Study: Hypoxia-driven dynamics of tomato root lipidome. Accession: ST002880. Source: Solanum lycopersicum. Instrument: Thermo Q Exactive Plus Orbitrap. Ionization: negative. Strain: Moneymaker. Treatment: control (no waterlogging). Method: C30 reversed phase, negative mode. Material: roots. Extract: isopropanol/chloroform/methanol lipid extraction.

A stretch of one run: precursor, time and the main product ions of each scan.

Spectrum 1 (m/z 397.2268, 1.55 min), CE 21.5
70.9802 : 1.8% / 93.9946 : 1.7% / 209.0988 : 1.7% / 386.3439 : 1.8% / 397.2264 : 100.0%

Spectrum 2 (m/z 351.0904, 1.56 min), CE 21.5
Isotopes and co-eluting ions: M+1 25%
88.0742 : 5.9% / 96.9589 : 9.0% / 99.9244 : 34.9% / 131.9144 : 100.0% / 166.1053 : 7.3% / 188.8631 : 5.9% / 227.8812 : 5.9% / 337.9533 : 6.1% / 351.0922 : 13.1%

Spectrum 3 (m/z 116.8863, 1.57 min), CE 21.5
99.9243 : 100.0% / 100.9245 : 18.0%

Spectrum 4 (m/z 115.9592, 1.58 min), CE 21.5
69.4230 : 24.5% / 99.9243 : 100.0%

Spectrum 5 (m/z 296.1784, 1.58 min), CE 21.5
122.1490 : 1.7% / 200.8581 : 9.6% / 201.8595 : 1.8% / 296.1792 : 100.0%

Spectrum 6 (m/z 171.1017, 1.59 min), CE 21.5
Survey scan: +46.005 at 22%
60.9819 : 6.6% / 97.8821 : 5.9% / 114.9324 : 8.4% / 115.9193 : 29.3% / 127.0750 : 34.2% / 127.1113 : 12.3% / 127.9550 : 10.2% / 134.8931 : 9.4% / 135.8933 : 6.8% / 136.8904 : 12.8%
171.1017 : 100.0%

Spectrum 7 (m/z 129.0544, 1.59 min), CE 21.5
51.0033 : 28.9% / 52.0567 : 29.9% / 82.0178 : 28.9% / 85.0283 : 36.0% / 94.8659 : 30.2% / 99.9243 : 100.0% / 112.1325 : 32.7% / 119.9951 : 29.8% / 129.0549 : 40.2%

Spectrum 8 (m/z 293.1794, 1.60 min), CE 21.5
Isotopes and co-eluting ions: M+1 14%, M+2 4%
96.9583 : 0.8% / 293.1794 : 100.0%

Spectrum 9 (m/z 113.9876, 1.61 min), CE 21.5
68.9943 : 100.0% / 69.9976 : 77.8% / 91.9029 : 4.5% / 97.9298 : 55.2% / 113.9874 : 16.6%

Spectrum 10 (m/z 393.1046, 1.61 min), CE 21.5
69.0977 : 7.7% / 69.1016 : 52.0% / 100.9322 : 3.2% / 115.9192 : 4.8% / 116.9271 : 16.8% / 180.8895 : 100.0% / 313.1475 : 8.8% / 393.1022 : 31.3%

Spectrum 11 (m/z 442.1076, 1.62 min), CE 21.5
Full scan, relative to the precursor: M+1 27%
93.0179 : 4.7% / 293.1792 : 100.0% / 294.1833 : 10.4% / 354.6848 : 4.3%

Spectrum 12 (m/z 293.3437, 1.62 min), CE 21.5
96.9582 : 100.0%

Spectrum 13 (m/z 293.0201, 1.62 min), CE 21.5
96.9593 : 100.0%

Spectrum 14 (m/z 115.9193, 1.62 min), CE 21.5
99.9243 : 10.5% / 115.9194 : 100.0%

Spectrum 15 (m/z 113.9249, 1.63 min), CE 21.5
68.9943 : 17.2% / 69.9976 : 15.1% / 71.0542 : 2.4% / 71.0584 : 1.6% / 97.9298 : 10.2% / 113.9249 : 100.0%

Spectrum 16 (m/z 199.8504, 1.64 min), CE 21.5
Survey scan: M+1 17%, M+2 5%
99.9242 : 2.6% / 199.8503 : 100.0%

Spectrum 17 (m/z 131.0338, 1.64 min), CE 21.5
59.0126 : 3.3% / 85.0645 : 5.4% / 87.0436 : 14.2% / 99.9244 : 94.3% / 113.9248 : 100.0% / 131.0338 : 6.7%

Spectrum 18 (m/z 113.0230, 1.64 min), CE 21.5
68.9942 : 100.0%

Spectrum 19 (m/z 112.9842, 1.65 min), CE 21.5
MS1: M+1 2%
68.9942 : 100.0% / 112.9842 : 9.4%

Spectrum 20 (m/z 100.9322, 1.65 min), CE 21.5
99.9243 : 31.5% / 100.9023 : 0.9% / 100.9245 : 45.6% / 100.9321 : 100.0% / 100.9655 : 0.6%

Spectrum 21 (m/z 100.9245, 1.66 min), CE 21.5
99.9243 : 44.8% / 100.8907 : 0.5% / 100.8982 : 0.7% / 100.9245 : 61.4% / 100.9321 : 100.0% / 100.9624 : 0.8%

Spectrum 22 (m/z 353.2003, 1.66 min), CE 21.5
84.0239 : 3.7% / 84.9964 : 3.6% / 93.1039 : 3.5% / 101.9119 : 4.0% / 105.0477 : 4.2% / 175.8179 : 4.1% / 205.9599 : 3.6% / 238.9411 : 5.1% / 353.2004 : 100.0%

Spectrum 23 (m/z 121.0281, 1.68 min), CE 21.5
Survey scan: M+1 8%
68.9260 : 10.3% / 68.9302 : 22.7% / 94.0277 : 1.2% / 100.9239 : 1.4% / 121.0282 : 100.0%

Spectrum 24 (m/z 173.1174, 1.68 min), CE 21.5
59.0122 : 11.8% / 85.9450 : 7.5% / 99.9244 : 62.8% / 100.9321 : 30.5% / 101.9399 : 4.5% / 111.0802 : 24.1% / 112.1492 : 3.7% / 114.1178 : 4.1% / 115.9193 : 73.4% / 116.9272 : 100.0%
129.8776 : 4.7% / 129.9352 : 11.8% / 173.1172 : 47.8%

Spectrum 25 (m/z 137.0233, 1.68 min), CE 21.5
91.0180 : 7.2% / 93.0331 : 18.8% / 93.0444 : 5.9% / 137.0233 : 100.0%

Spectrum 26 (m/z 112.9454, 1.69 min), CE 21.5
68.9942 : 100.0%

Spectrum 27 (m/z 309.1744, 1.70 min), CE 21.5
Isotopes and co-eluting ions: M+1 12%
198.8481 : 1.2% / 241.0981 : 1.0% / 265.8416 : 1.2% / 281.8063 : 1.2% / 309.1743 : 100.0%

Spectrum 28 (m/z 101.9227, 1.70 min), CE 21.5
99.9243 : 100.0% / 101.9227 : 31.3%

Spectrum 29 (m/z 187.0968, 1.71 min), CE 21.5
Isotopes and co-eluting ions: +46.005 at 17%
97.9298 : 13.8% / 98.9376 : 11.0% / 99.9242 : 17.4% / 113.9247 : 36.5% / 114.9327 : 5.2% / 115.9199 : 5.3% / 125.0958 : 40.9% / 142.9272 : 5.8% / 159.8940 : 4.7% / 187.0970 : 100.0%

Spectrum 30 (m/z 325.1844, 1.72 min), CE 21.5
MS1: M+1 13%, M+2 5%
58.9016 : 0.7% / 93.9928 : 0.6% / 152.1499 : 0.6% / 193.2084 : 0.6% / 325.1844 : 100.0%
